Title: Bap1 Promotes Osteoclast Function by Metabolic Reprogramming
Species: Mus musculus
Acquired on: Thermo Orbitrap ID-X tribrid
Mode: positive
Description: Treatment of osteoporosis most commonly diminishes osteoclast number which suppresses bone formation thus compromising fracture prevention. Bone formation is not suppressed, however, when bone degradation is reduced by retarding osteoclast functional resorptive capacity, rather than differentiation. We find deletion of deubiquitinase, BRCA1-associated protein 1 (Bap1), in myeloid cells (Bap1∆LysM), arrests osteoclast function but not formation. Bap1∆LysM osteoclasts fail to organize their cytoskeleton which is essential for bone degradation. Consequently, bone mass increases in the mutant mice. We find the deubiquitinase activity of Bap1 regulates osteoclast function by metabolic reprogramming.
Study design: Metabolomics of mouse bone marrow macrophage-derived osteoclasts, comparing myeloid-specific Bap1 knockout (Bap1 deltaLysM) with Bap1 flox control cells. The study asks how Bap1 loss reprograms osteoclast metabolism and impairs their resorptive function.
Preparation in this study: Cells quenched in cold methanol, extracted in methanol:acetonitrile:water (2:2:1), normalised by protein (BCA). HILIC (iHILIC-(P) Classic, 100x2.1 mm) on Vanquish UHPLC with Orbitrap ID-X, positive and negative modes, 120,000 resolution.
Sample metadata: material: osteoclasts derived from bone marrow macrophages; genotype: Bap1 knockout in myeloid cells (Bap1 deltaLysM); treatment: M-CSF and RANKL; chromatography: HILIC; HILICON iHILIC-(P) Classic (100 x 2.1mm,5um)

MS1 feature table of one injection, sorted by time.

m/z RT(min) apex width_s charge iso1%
104.053 4.29 1.6e5 9 - -
170.118 4.29 8.8e4 20 - -
127.073 4.29 4.4e4 39 - -
373.118 4.29 4.2e4 7 - -
266.075 4.29 4.2e4 11 - -
531.408 4.29 3.8e4 20 1 32
102.055 4.29 3.5e4 11 - -
646.334 4.29 2.6e4 13 - -
556.219 4.29 2.1e4 11 - -
601.334 4.29 2.1e4 13 - -
135.067 4.29 1.8e4 9 - -
95.024 4.29 1.6e4 9 - -
362.327 4.29 1.6e4 20 - -
248.237 4.29 1.5e4 14 - -
112.053 4.29 1.4e4 9 - -
383.218 4.29 1.4e4 36 - -
275.124 4.29 1.3e4 16 - -
321.298 4.29 1.2e4 16 - -
157.097 4.29 1.1e4 29 - -
401.251 4.32 1.6e5 11 1 19
129.102 4.32 1.1e5 13 - -
347.102 4.32 9.9e4 9 - -
205.097 4.32 9.9e4 5 - -
214.144 4.32 2.8e4 45 - -
213.123 4.32 2.6e4 23 - -
126.066 4.32 1.6e4 38 - -
120.056 4.32 1.5e4 32 - -
84.081 4.32 1.4e4 36 - -
522.274 4.32 1.4e4 13 - -
230.114 4.32 1.3e4 11 - -
192.088 4.32 1.2e4 14 - -
153.091 4.32 1.0e4 25 - -
290.052 4.32 8.9e3 18 - -
237.123 4.32 7.2e3 7 - -
133.063 4.36 2.8e4 61 - -
124.076 4.36 2.6e4 43 - -
334.161 4.36 2.5e4 11 - -
160.108 4.36 2.1e4 11 - -
387.272 4.36 1.9e4 14 - -
152.082 4.36 1.8e4 43 - -
330.166 4.36 1.8e4 9 - -
228.171 4.36 1.8e4 7 - -
379.223 4.36 1.8e4 13 - -
375.187 4.36 1.5e4 24 - -
99.044 4.36 1.4e4 16 - -
262.129 4.36 1.3e4 20 - -
95.086 4.36 1.2e4 25 - -
273.108 4.36 1.1e4 11 - -
324.202 4.36 1.0e4 29 - -
430.302 4.36 9.8e3 11 - -
150.091 4.36 9.0e3 22 - -
250.144 4.36 8.8e3 16 - -
311.031 4.36 7.2e3 11 - -
373.245 4.39 1.6e5 9 1 20
363.133 4.39 9.3e4 11 - -
207.124 4.39 6.8e4 60 - -
125.071 4.39 6.6e4 90 - -
83.060 4.39 4.9e4 57 - -
141.114 4.39 4.6e4 13 - -
264.652 4.39 4.4e4 11 - -
415.212 4.39 4.0e4 9 - -
432.238 4.39 3.8e4 7 - -
276.144 4.39 3.2e4 7 - -
243.109 4.39 3.0e4 11 - -
111.067 4.39 2.8e4 20 - -
172.116 4.39 2.5e4 41 - -
151.087 4.39 2.2e4 100 - -
304.290 4.39 2.1e4 16 - -
215.139 4.39 2.0e4 23 - -
661.304 4.39 1.9e4 7 - -
329.042 4.39 1.8e4 18 - -
364.233 4.39 1.7e4 15 - -
239.149 4.39 1.7e4 47 - -
116.107 4.39 1.5e4 32 - -
154.123 4.39 1.0e4 20 - -
359.265 4.39 1.0e4 11 - -
425.203 4.39 8.8e3 14 - -
332.186 4.39 8.8e3 23 - -
215.128 4.39 8.7e3 20 - -
231.124 4.39 8.6e3 16 - -
154.061 4.39 8.3e3 23 - -
243.043 4.39 6.5e3 11 - -
144.081 4.42 1.4e5 11 - -
194.102 4.42 1.4e5 9 - -
407.229 4.42 8.2e4 9 1 18
159.092 4.42 7.5e4 11 - -
378.133 4.42 6.4e4 9 - -
170.060 4.42 5.8e4 9 - -
325.106 4.42 3.4e4 9 - -
91.054 4.42 2.9e4 20 - -
117.057 4.42 2.3e4 9 - -
559.320 4.42 2.3e4 9 - -
143.073 4.42 2.1e4 9 - -
93.045 4.42 1.9e4 31 - -
115.054 4.42 1.8e4 5 - -
645.411 4.42 1.7e4 16 - -
334.222 4.42 1.5e4 15 - -
244.191 4.42 1.4e4 27 - -
420.259 4.42 1.1e4 24 - -
511.149 4.42 1.0e4 7 - -
103.131 4.42 1.0e4 11 - -
199.180 4.42 9.3e3 29 - -
137.107 4.42 7.2e3 20 - -
262.238 4.42 7.2e3 15 - -
210.113 4.42 6.4e3 15 - -
289.049 4.45 7.8e4 22 - -
579.296 4.45 5.0e4 9 - -
132.081 4.45 4.6e4 11 - -
137.082 4.45 2.9e4 43 - -
457.112 4.45 2.2e4 9 - -
314.136 4.45 1.5e4 7 - -
185.165 4.45 1.3e4 7 - -
410.177 4.45 1.3e4 11 - -
255.159 4.45 1.2e4 29 - -
426.187 4.45 1.0e4 7 - -
275.160 4.45 1.0e4 13 - -
136.076 4.45 8.2e3 23 - -
267.159 4.45 8.0e3 16 - -
428.275 4.45 7.6e3 18 - -
96.056 4.45 7.4e3 25 - -
412.254 4.45 6.9e3 14 - -
341.196 4.45 6.6e3 13 - -
125.060 4.45 6.6e3 18 - -
204.134 4.48 1.5e5 14 1 9
229.155 4.48 1.3e5 27 1 11
176.093 4.48 7.8e4 99 - -
430.157 4.48 5.8e4 11 1 20
332.091 4.48 4.4e4 11 - -
573.146 4.48 3.7e4 7 - -
202.217 4.48 2.6e4 14 - -
328.031 4.48 2.3e4 7 - -
445.140 4.48 2.2e4 11 - -
220.118 4.48 1.9e4 29 - -
167.082 4.48 1.6e4 40 - -
109.101 4.48 1.4e4 20 - -
639.329 4.48 1.4e4 11 - -
386.254 4.48 1.3e4 36 - -
194.118 4.48 1.3e4 38 - -
149.082 4.48 1.2e4 27 - -
559.357 4.48 1.0e4 7 - -
212.128 4.48 9.9e3 22 - -
124.059 4.48 8.9e3 29 - -
166.072 4.51 8.5e4 13 - -
148.097 4.51 7.8e4 11 - -
245.150 4.51 3.3e4 32 - -
159.113 4.51 2.1e4 16 - -
484.744 4.51 1.9e4 7 - -
867.478 4.51 1.8e4 7 2 83
120.102 4.51 1.5e4 9 - -
197.176 4.51 1.3e4 13 - -
134.081 4.51 1.3e4 9 - -
265.154 4.51 1.2e4 11 - -
403.255 4.51 1.1e4 7 - -
123.964 4.51 1.0e4 31 - -
189.087 4.51 1.0e4 11 - -
257.149 4.51 9.1e3 41 - -
104.071 4.54 1.6e5 16 - -
198.089 4.54 1.0e5 11 - -
99.055 4.54 5.5e4 77 - -
233.915 4.54 4.8e4 70 - -
133.061 4.54 3.9e4 7 - -
234.077 4.54 2.8e4 29 - -
186.124 4.54 2.7e4 11 - -
278.123 4.54 2.4e4 7 - -
609.306 4.54 2.4e4 13 - -
91.054 4.54 1.8e4 18 - -
123.067 4.54 1.7e4 32 - -
344.134 4.54 1.7e4 7 - -
290.160 4.54 1.3e4 32 - -
214.253 4.54 1.3e4 18 - -
140.082 4.54 1.1e4 29 - -
129.077 4.54 1.1e4 22 - -
152.107 4.54 1.1e4 31 - -
158.118 4.54 1.1e4 11 - -
478.186 4.54 1.0e4 9 - -
142.086 4.54 9.8e3 22 - -
394.161 4.54 9.1e3 24 - -
171.102 4.54 8.8e3 20 - -
183.101 4.54 8.4e3 14 - -
153.077 4.54 6.5e3 20 - -
195.088 4.54 6.4e3 15 - -
98.984 4.57 1.3e5 7 - -
132.066 4.57 8.4e4 9 - -
72.081 4.57 5.6e4 13 - -
269.040 4.57 4.9e4 7 - -
422.159 4.57 2.8e4 16 - -
173.021 4.57 2.7e4 9 - -
114.055 4.57 2.6e4 13 - -
404.149 4.57 2.4e4 9 - -
406.232 4.57 2.3e4 11 - -
286.105 4.57 1.4e4 7 - -
111.080 4.57 1.2e4 16 - -
318.191 4.57 1.0e4 34 - -
97.040 4.57 9.6e3 16 - -
334.186 4.57 7.8e3 22 - -
160.097 4.60 5.9e4 16 - -
118.089 4.60 4.9e4 5 - -
408.095 4.60 3.1e4 9 - -
130.086 4.60 2.7e4 14 - -
424.254 4.60 2.6e4 7 - -
